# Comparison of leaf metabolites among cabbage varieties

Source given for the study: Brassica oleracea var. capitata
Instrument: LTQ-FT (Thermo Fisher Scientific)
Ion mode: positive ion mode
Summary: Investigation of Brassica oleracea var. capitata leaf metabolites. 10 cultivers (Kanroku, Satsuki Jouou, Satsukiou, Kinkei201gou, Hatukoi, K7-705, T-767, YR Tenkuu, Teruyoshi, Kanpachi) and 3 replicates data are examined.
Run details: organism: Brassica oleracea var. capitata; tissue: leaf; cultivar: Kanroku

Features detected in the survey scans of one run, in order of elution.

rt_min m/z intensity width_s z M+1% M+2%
1.15 818.414 7.5e4 18 2 80 -
1.15 609.238 6.5e4 13 1 18 -
1.17 265.954 8.7e4 8 - - -
1.38 235.180 2.4e5 7 1 19 -
1.40 311.001 6.7e4 10 - - -
1.58 309.004 6.0e4 7 - - -
1.60 376.038 1.1e5 29 1 15 6
1.63 810.416 7.5e5 12 2 77 -
1.63 235.180 2.7e5 9 - - -
1.63 810.399 1.4e5 9 2 99 -
1.63 810.374 1.3e5 12 2 79 -
1.63 311.001 8.7e4 8 - - -
1.63 265.954 7.5e4 12 - - -
1.63 818.414 7.4e4 12 2 81 -
1.63 540.612 6.6e4 9 - - -
1.65 376.040 6.7e4 9 1 24 -
1.68 308.001 5.1e5 8 - - -
1.68 311.995 1.3e5 6 1 24 9
1.91 308.001 2.7e5 8 1 25 -
2.03 308.001 6.6e5 10 - - -
2.11 609.281 2.0e6 17 1 28 5
2.11 810.417 1.1e6 16 2 80 -
2.11 309.998 6.8e5 17 1 17 31
2.11 235.181 3.3e5 6 - - -
2.11 810.375 1.3e5 17 2 87 -
2.11 810.900 1.3e5 17 1 15 -
2.11 376.038 1.3e5 12 - - -
2.11 378.035 1.2e5 19 - - -
2.11 540.613 1.2e5 12 3 70 -
2.11 309.004 1.1e5 16 1 5 99
2.11 818.415 9.7e4 16 2 74 -
2.11 267.951 8.7e4 10 - - -
2.11 265.954 8.2e4 10 - - -
2.11 625.277 6.3e4 17 - - -
2.16 267.951 6.1e4 11 - - -
2.18 308.001 9.1e5 13 - - -
2.18 1101.701 2.7e5 19 - - -
2.18 235.180 2.6e5 18 1 23 -
2.18 311.995 1.6e5 9 - - -
2.18 376.038 1.0e5 5 1 19 -
2.18 265.954 7.0e4 7 - - -
2.18 1361.266 6.6e4 17 2 88 -
2.33 810.399 1.4e5 8 1 32 -
2.33 376.038 9.8e4 12 - - -
2.33 609.269 8.9e4 14 - - -
2.33 378.035 8.5e4 8 - - -
2.33 309.995 7.7e4 6 - - -
2.33 265.954 6.0e4 8 - - -
2.33 307.994 6.0e4 8 1 18 98
2.33 1103.704 5.6e4 8 1 27 -
2.35 309.004 8.4e4 21 1 7 -
2.35 235.179 5.4e4 18 - - -
2.53 235.180 2.3e5 14 - - -
2.53 311.001 6.9e4 10 - - -
2.63 376.039 5.5e4 9 - - -
2.90 609.282 2.3e6 8 1 29 -
2.90 308.001 8.9e5 9 1 1 84
2.90 810.419 8.7e5 8 2 89 -
2.90 235.181 3.9e5 8 - - -
2.90 376.039 1.5e5 9 1 16 87
2.90 810.402 1.2e5 8 - - -
2.90 540.614 9.4e4 8 - - -
2.90 267.951 7.3e4 8 - - -
2.90 818.417 6.8e4 8 2 92 -
3.03 235.180 1.5e5 7 - - -
3.17 609.280 1.8e6 9 1 28 6
3.17 810.416 8.2e5 7 2 88 -
3.17 308.000 7.2e5 9 1 1 83
3.17 235.180 3.2e5 10 1 2 -
3.17 1101.699 2.7e5 9 1 66 -
3.17 311.995 1.8e5 9 1 17 8
3.17 810.399 1.5e5 7 2 88 -
3.17 810.373 1.4e5 7 2 88 -
3.17 378.035 1.1e5 7 - - -
3.17 309.004 9.1e4 9 1 7 100
3.17 265.954 8.0e4 9 - - -
3.17 818.414 7.7e4 7 2 83 -
3.17 540.612 7.4e4 6 3 55 -
3.17 267.950 7.3e4 6 - - -
3.17 236.184 6.7e4 31 - - -
3.17 235.179 5.8e4 9 1 17 -
3.17 625.276 5.6e4 9 1 22 -
3.43 810.416 9.6e5 7 2 85 -
3.43 308.000 8.4e5 7 1 12 10
3.43 1101.698 3.3e5 9 - - -
3.43 311.995 2.0e5 7 1 20 9
3.43 609.257 2.0e5 9 1 26 6
3.43 810.399 1.6e5 7 2 114 -
3.43 810.373 1.4e5 7 2 92 -
3.43 376.038 1.3e5 10 1 17 76
3.43 307.998 1.2e5 7 - - -
3.43 311.001 1.1e5 7 - - -
3.43 818.413 9.1e4 7 2 79 -
3.43 265.954 9.1e4 5 - - -
3.43 267.951 8.0e4 7 - - -
3.43 540.612 7.4e4 7 3 77 -
3.43 609.302 7.3e4 9 1 23 -
3.43 1103.704 6.8e4 9 - - -
3.43 609.238 5.4e4 7 - - -
3.54 235.180 1.7e5 7 1 22 -
